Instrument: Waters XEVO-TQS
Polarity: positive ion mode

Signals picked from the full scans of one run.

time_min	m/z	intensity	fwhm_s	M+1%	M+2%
7.05	540.030	1.3e8	6	-	-
7.05	539.966	1.2e8	6	-	-
7.05	718.204	1.2e8	6	-	-
7.05	540.093	1.2e8	6	-	-
7.05	762.186	1.2e8	10	-	-
7.05	540.606	1.2e8	6	-	-
7.05	539.901	1.1e8	6	-	-
7.05	762.250	1.1e8	10	-	-
7.09	145.405	1.3e8	177	-	-
7.09	146.622	1.3e8	175	-	-
7.09	146.686	1.3e8	177	-	-
7.09	147.326	1.3e8	171	-	-
7.09	361.523	1.3e8	169	-	-
7.12	146.558	1.3e8	173	-	-
7.15	145.469	1.3e8	163	-	-
7.15	144.445	1.3e8	173	-	-
7.15	146.494	1.3e8	169	-	-
7.15	147.390	1.3e8	163	-	-
7.19	360.434	1.3e8	169	-	-
7.22	144.381	1.3e8	155	-	-
7.22	146.430	1.3e8	157	-	-
7.26	634.336	1.3e8	8	-	-
7.26	634.272	1.3e8	8	-	-
7.26	678.191	1.3e8	6	-	-
7.26	634.144	1.3e8	8	-	-
7.26	634.592	1.3e8	8	-	-
7.26	634.400	1.3e8	8	-	-
7.26	634.528	1.3e8	8	-	-
7.26	634.016	1.3e8	8	-	-
7.26	634.720	1.2e8	8	-	-
7.26	634.656	1.2e8	8	-	-
7.26	635.040	1.1e8	8	-	-
7.26	146.046	1.1e8	57	-	-
7.26	145.918	1.1e8	59	-	-
7.26	633.952	1.1e8	8	-	-
7.29	590.224	1.3e8	8	-	-
7.29	546.176	1.3e8	6	-	-
7.29	546.240	1.3e8	6	-	-
7.29	546.304	1.3e8	8	-	-
7.29	546.368	1.3e8	10	-	-
7.29	546.432	1.3e8	6	-	-
7.29	546.112	1.3e8	6	-	-
7.29	590.160	1.3e8	8	-	-
7.29	590.416	1.3e8	8	-	-
7.29	502.255	1.3e8	6	-	-
7.29	590.288	1.3e8	8	-	-
7.29	502.191	1.3e8	8	-	-
7.29	590.032	1.3e8	8	-	-
7.29	590.352	1.3e8	8	-	-
7.29	502.319	1.3e8	8	-	-
7.29	590.544	1.3e8	8	-	-
7.29	634.208	1.3e8	8	-	-
7.29	590.480	1.3e8	8	-	-
7.29	502.383	1.3e8	8	-	-
7.29	590.672	1.3e8	8	-	-
7.29	634.464	1.3e8	8	-	-
7.29	589.968	1.3e8	8	-	-
7.29	502.127	1.3e8	8	-	-
7.29	502.063	1.3e8	10	-	-
7.29	502.575	1.3e8	8	-	-
7.29	502.447	1.3e8	8	-	-
7.29	634.080	1.3e8	8	-	-
7.29	590.736	1.3e8	6	-	-
7.29	502.511	1.2e8	8	-	-
7.29	146.302	1.2e8	59	-	-
7.29	144.316	1.2e8	59	-	-
7.29	502.639	1.1e8	8	-	-
7.29	590.992	1.1e8	8	-	-
7.32	146.238	1.1e8	59	-	-
7.32	145.982	1.1e8	57	-	-
7.32	145.725	1.1e8	57	-	-
7.32	146.110	1.1e8	57	-	-
7.32	146.174	1.1e8	57	-	-
7.32	145.853	1.1e8	57	-	-
7.36	146.366	1.3e8	61	-	-
7.36	145.597	1.2e8	57	-	-
7.36	147.519	1.1e8	61	-	-
7.36	145.789	1.1e8	59	-	-
7.39	359.602	1.3e8	169	-	-
7.39	361.523	1.3e8	169	-	-
7.46	573.898	1.3e8	6	-	-
7.46	573.706	1.3e8	6	-	-
7.46	573.642	1.3e8	6	-	-
7.46	573.578	1.3e8	6	-	-
7.46	573.450	1.3e8	6	-	-
7.46	573.386	1.3e8	6	-	-
7.46	573.322	1.3e8	6	-	-
7.46	573.514	1.3e8	6	-	-
7.49	147.454	1.3e8	147	-	-
7.53	819.997	1.3e8	10	-	-
7.53	819.933	1.3e8	8	-	-
7.53	821.661	1.3e8	6	-	-
7.53	821.597	1.3e8	6	-	-
7.53	821.533	1.3e8	8	-	-
7.53	821.469	1.3e8	8	-	-
7.53	821.213	1.3e8	8	-	-
7.53	821.405	1.3e8	8	-	-
7.53	821.341	1.3e8	8	-	-
7.53	821.277	1.3e8	8	-	-
7.53	820.829	1.3e8	8	-	-
7.53	820.765	1.3e8	10	-	-
7.53	820.701	1.3e8	8	-	-
7.53	821.149	1.3e8	10	-	-
7.53	820.893	1.3e8	8	-	-
7.53	820.957	1.3e8	8	-	-
7.53	821.021	1.3e8	10	-	-
7.53	819.869	1.3e8	8	-	-
7.56	688.434	1.3e8	6	-	-
7.56	688.306	1.3e8	6	-	-
7.56	688.242	1.3e8	6	-	-
7.56	688.114	1.3e8	6	-	-
7.56	146.430	1.3e8	157	-	-
7.56	820.125	1.3e8	10	-	-
7.56	820.061	1.3e8	10	-	-
7.56	820.509	1.3e8	10	-	-
7.56	820.445	1.3e8	12	-	-
7.56	820.381	1.3e8	10	-	-
7.56	820.317	1.3e8	10	-	-
7.56	820.253	1.3e8	12	-	-
7.56	820.189	1.3e8	10	-	-
7.56	820.573	1.3e8	10	-	-
7.56	820.637	1.3e8	10	-	-
7.56	821.085	1.3e8	8	-	-
7.56	688.050	1.3e8	6	-	-
7.56	688.498	1.3e8	6	-	-
7.56	687.986	1.3e8	6	-	-
7.56	688.562	1.3e8	6	-	-
7.56	687.922	1.3e8	6	-	-
7.56	644.067	1.1e8	8	-	-
7.56	644.131	1.1e8	8	-	-
7.56	687.858	1.1e8	6	-	-
7.56	643.939	1.1e8	10	-	-
7.60	359.666	1.3e8	167	-	-
7.63	414.603	1.3e8	8	-	-
7.63	414.667	1.3e8	8	-	-
7.63	414.731	1.3e8	8	-	-
7.63	414.795	1.3e8	8	-	-
7.63	414.859	1.3e8	8	-	-
7.63	414.923	1.3e8	8	-	-
7.63	414.987	1.3e8	8	-	-
7.63	415.051	1.3e8	8	-	-
7.63	415.115	1.3e8	8	-	-
7.63	416.972	1.3e8	6	-	-
7.63	415.179	1.3e8	8	-	-
7.63	415.243	1.3e8	8	-	-
7.63	415.307	1.3e8	8	-	-
7.63	415.371	1.3e8	6	-	-
7.63	415.499	1.3e8	6	-	-
7.63	415.435	1.3e8	6	-	-
7.63	417.100	1.3e8	6	-	-
7.63	416.908	1.3e8	6	-	-
7.63	416.844	1.3e8	6	-	-
7.63	417.036	1.3e8	6	-	-
7.63	416.779	1.3e8	6	-	-
7.63	417.164	1.3e8	6	-	-
7.63	417.228	1.3e8	6	-	-
7.63	416.715	1.3e8	6	-	-
7.63	414.539	1.2e8	6	-	-
7.63	415.563	1.2e8	6	-	-
7.63	417.292	1.2e8	6	-	-
7.63	416.587	1.2e8	6	-	-
7.70	359.730	1.3e8	165	-	-
7.80	359.666	1.3e8	167	-	-
7.87	361.587	1.3e8	167	-	-
7.87	359.730	1.3e8	165	-	-
8.00	360.370	1.3e8	167	-	-
8.00	359.858	1.3e8	165	-	-
8.00	359.794	1.3e8	165	-	-
8.04	359.922	1.3e8	165	-	-
8.14	360.370	1.3e8	167	-	-
8.14	360.050	1.3e8	165	-	-
8.17	145.405	1.3e8	177	-	-
8.17	146.558	1.3e8	173	-	-
8.17	361.651	1.3e8	165	-	-
8.17	359.986	1.3e8	165	-	-
8.17	359.922	1.3e8	165	-	-
8.17	359.858	1.3e8	165	-	-
8.17	360.114	1.3e8	165	-	-
8.21	144.445	1.3e8	173	-	-
8.21	147.326	1.3e8	171	-	-
8.24	360.306	1.3e8	165	-	-
8.24	360.242	1.3e8	165	-	-
8.24	656.679	1.3e8	94	-	-
8.24	358.385	1.3e8	167	-	-
8.24	360.178	1.3e8	165	-	-
8.24	654.823	1.1e8	90	-	-
8.24	654.759	1.1e8	90	-	-
8.24	654.951	1.1e8	92	-	-
8.31	362.867	1.3e8	122	-	-
8.31	362.931	1.3e8	118	-	-
8.31	363.123	1.3e8	112	-	-
8.31	361.715	1.3e8	165	-	-
8.31	362.675	1.3e8	108	-	-
8.31	362.419	1.3e8	108	-	-
8.31	362.163	1.3e8	108	-	-
8.31	363.251	1.3e8	106	-	-
8.31	362.355	1.3e8	106	-	-
8.31	358.321	1.3e8	98	-	-
8.31	363.315	1.2e8	98	-	-
8.34	491.371	1.3e8	10	-	-
8.34	513.395	1.3e8	10	-	-
8.34	513.523	1.3e8	8	-	-
8.34	513.587	1.3e8	6	-	-
8.34	513.459	1.3e8	6	-	-
8.34	513.331	1.3e8	10	-	-
8.34	513.779	1.3e8	6	-	-
8.34	513.907	1.2e8	6	-	-
8.38	146.494	1.3e8	169	-	-
8.38	362.483	1.3e8	108	-	-
8.41	144.445	1.3e8	173	-	-
8.41	656.551	1.3e8	90	-	-
8.41	656.487	1.3e8	90	-	-
8.41	657.064	1.3e8	90	-	-
8.41	656.871	1.3e8	90	-	-
8.41	700.278	1.3e8	14	-	-
8.41	700.342	1.3e8	12	-	-
8.41	656.935	1.3e8	90	-	-
8.41	656.423	1.3e8	88	-	-
8.41	656.295	1.3e8	86	-	-
8.41	657.128	1.3e8	90	-	-
8.41	700.406	1.3e8	16	-	-
8.41	700.470	1.3e8	18	-	-
8.41	700.214	1.3e8	12	-	-
8.41	700.534	1.3e8	18	-	-
8.41	700.150	1.3e8	14	-	-
8.41	656.359	1.3e8	86	-	-
8.41	656.231	1.3e8	65	-	-
8.41	656.103	1.3e8	67	-	-
8.41	656.167	1.3e8	53	-	-
8.41	657.192	1.3e8	88	-	-
8.41	657.256	1.3e8	88	-	-
8.41	744.261	1.3e8	10	-	-
8.41	700.086	1.3e8	18	-	-
8.41	656.039	1.2e8	69	-	-
8.41	744.325	1.2e8	18	-	-
8.41	744.453	1.2e8	8	-	-
8.41	744.389	1.2e8	8	-	-
8.41	700.022	1.2e8	22	-	-
8.41	744.133	1.2e8	20	-	-
8.41	657.320	1.1e8	88	-	-
8.41	744.517	1.1e8	14	-	-
8.41	655.975	1.1e8	88	-	-
8.45	147.326	1.3e8	171	-	-
8.45	362.995	1.3e8	110	-	-
8.45	361.715	1.3e8	165	-	-
8.45	362.035	1.3e8	106	-	-
8.45	656.615	1.3e8	90	-	-
8.45	656.808	1.3e8	90	-	-
8.45	656.743	1.3e8	90	-	-
8.45	657.000	1.3e8	90	-	-
8.48	362.739	1.3e8	108	-	-
8.48	362.099	1.3e8	106	-	-
8.48	361.907	1.3e8	108	-	-
8.48	361.843	1.3e8	108	-	-
8.48	363.187	1.3e8	108	-	-
8.51	363.059	1.3e8	108	-	-
8.51	361.971	1.3e8	108	-	-
8.55	536.444	1.3e8	16	-	-
8.55	536.508	1.3e8	16	-	-
8.55	536.572	1.3e8	16	-	-
8.55	536.636	1.3e8	16	-	-
8.55	536.700	1.3e8	16	-	-
8.55	536.764	1.3e8	16	-	-
8.55	537.404	1.3e8	14	-	-
8.55	537.469	1.3e8	14	-	-
8.55	537.533	1.3e8	14	-	-
8.55	537.597	1.3e8	14	-	-
8.55	537.661	1.3e8	16	-	-
8.55	536.828	1.3e8	16	-	-
8.55	537.725	1.3e8	16	-	-
8.55	537.853	1.3e8	14	-	-
8.55	537.917	1.3e8	14	-	-
8.55	537.981	1.3e8	14	-	-
8.55	538.045	1.3e8	14	-	-
8.55	538.109	1.3e8	14	-	-
8.55	538.173	1.3e8	14	-	-
8.55	537.789	1.3e8	14	-	-
8.55	537.340	1.3e8	16	-	-
8.55	536.892	1.3e8	14	-	-
8.55	536.956	1.3e8	14	-	-
8.55	537.020	1.3e8	16	-	-
8.55	537.084	1.3e8	16	-	-
8.55	537.148	1.3e8	16	-	-
8.55	537.212	1.3e8	16	-	-
8.55	537.276	1.3e8	16	-	-
8.55	535.484	1.3e8	16	-	-
8.55	536.316	1.3e8	16	-	-
8.55	536.252	1.3e8	18	-	-
8.55	536.380	1.3e8	16	-	-
8.55	535.548	1.3e8	18	-	-
8.55	535.612	1.3e8	27	-	-
8.55	535.676	1.3e8	18	-	-
8.55	535.740	1.3e8	29	-	-
8.55	535.804	1.3e8	29	-	-
8.55	535.868	1.3e8	22	-	-
8.55	535.932	1.3e8	22	-	-
8.55	535.996	1.3e8	29	-	-
8.55	536.060	1.3e8	29	-	-
8.55	536.124	1.3e8	27	-	-
8.55	536.188	1.3e8	18	-	-
8.55	538.237	1.3e8	14	-	-
8.55	538.301	1.3e8	14	-	-
8.55	538.365	1.3e8	14	-	-
8.55	538.429	1.3e8	12	-	-
8.55	538.493	1.3e8	12	-	-
8.55	538.557	1.3e8	12	-	-
8.55	538.621	1.3e8	12	-	-
8.55	538.685	1.3e8	12	-	-
8.55	538.749	1.3e8	12	-	-
8.55	520.950	1.2e8	8	-	-
8.55	521.078	1.2e8	6	-	-
8.55	363.379	1.2e8	104	-	-
8.55	521.270	1.1e8	14	-	-
8.55	521.206	1.1e8	12	-	-
8.58	361.779	1.3e8	108	-	-
8.58	362.803	1.3e8	108	-	-
8.58	362.547	1.3e8	108	-	-
8.58	362.611	1.3e8	116	-	-
8.65	144.445	1.3e8	173	-	-
8.65	643.619	1.2e8	10	-	-
8.65	643.683	1.1e8	10	-	-
8.65	643.555	1.1e8	10	-	-
8.65	644.003	1.1e8	10	-	-
8.65	643.491	1.1e8	10	-	-
8.65	644.067	1.1e8	10	-	-
8.68	643.427	1.1e8	10	-	-
8.68	643.747	1.1e8	10	-	-
8.79	527.097	1.3e8	8	-	-
8.79	527.161	1.3e8	8	-	-
8.79	527.225	1.3e8	8	-	-
8.79	527.289	1.3e8	8	-	-
8.79	527.353	1.3e8	8	-	-
8.79	527.417	1.3e8	8	-	-
8.79	527.481	1.3e8	10	-	-
8.79	527.545	1.3e8	8	-	-
8.79	527.609	1.3e8	8	-	-
8.79	527.737	1.3e8	8	-	-
8.79	527.801	1.3e8	8	-	-
8.79	527.865	1.3e8	8	-	-
8.79	527.929	1.3e8	8	-	-
8.79	527.993	1.3e8	8	-	-
8.79	527.673	1.3e8	8	-	-
8.79	663.210	1.3e8	8	-	-
8.85	684.401	1.3e8	8	-	-
8.85	684.337	1.3e8	10	-	-
8.85	684.593	1.3e8	8	-	-
8.85	684.465	1.3e8	8	-	-
8.85	684.273	1.3e8	10	-	-
8.85	684.209	1.3e8	8	-	-
8.85	360.050	1.3e8	165	-	-
8.85	684.529	1.3e8	8	-	-
8.85	684.145	1.3e8	8	-	-
8.85	684.849	1.3e8	8	-	-
8.85	684.721	1.3e8	8	-	-
8.85	684.657	1.3e8	8	-	-
8.85	684.785	1.3e8	8	-	-
8.85	684.081	1.3e8	10	-	-
8.85	685.105	1.3e8	8	-	-
8.85	685.041	1.2e8	8	-	-
8.85	685.169	1.2e8	8	-	-
8.85	684.913	1.2e8	8	-	-
8.85	684.977	1.2e8	8	-	-
8.85	684.017	1.1e8	10	-	-
8.85	551.938	1.1e8	10	-	-
8.92	358.385	1.3e8	167	-	-
8.96	145.405	1.3e8	177	-	-
9.02	147.262	1.3e8	173	-	-
9.06	358.385	1.3e8	167	-	-
9.09	654.695	1.1e8	90	-	-
9.09	654.887	1.1e8	90	-	-
9.09	655.015	1.1e8	90	-	-
9.16	361.651	1.3e8	165	-	-
9.19	144.445	1.3e8	173	-	-
9.19	146.622	1.3e8	175	-	-
9.19	146.558	1.3e8	173	-	-
9.19	360.114	1.3e8	165	-	-
9.19	360.242	1.3e8	165	-	-
9.19	362.227	1.3e8	106	-	-
9.23	146.494	1.3e8	169	-	-
9.23	147.262	1.3e8	173	-	-
9.23	147.326	1.3e8	171	-	-
9.23	147.390	1.3e8	163	-	-
9.23	362.291	1.3e8	102	-	-
9.36	145.469	1.3e8	163	-	-
9.36	147.390	1.3e8	163	-	-
9.36	145.533	1.3e8	20	-	-
9.36	144.316	1.2e8	18	-	-
9.36	146.238	1.2e8	18	-	-
9.36	145.918	1.2e8	18	-	-
9.36	146.302	1.2e8	18	-	-
9.36	145.597	1.2e8	18	-	-
9.36	146.046	1.2e8	18	-	-
9.36	145.661	1.2e8	18	-	-
9.36	146.174	1.2e8	18	-	-
9.36	145.789	1.1e8	18	-	-
9.36	145.982	1.1e8	18	-	-
9.36	146.110	1.1e8	18	-	-
9.36	145.725	1.1e8	18	-	-
9.36	145.853	1.1e8	18	-	-
9.40	144.445	1.3e8	173	-	-
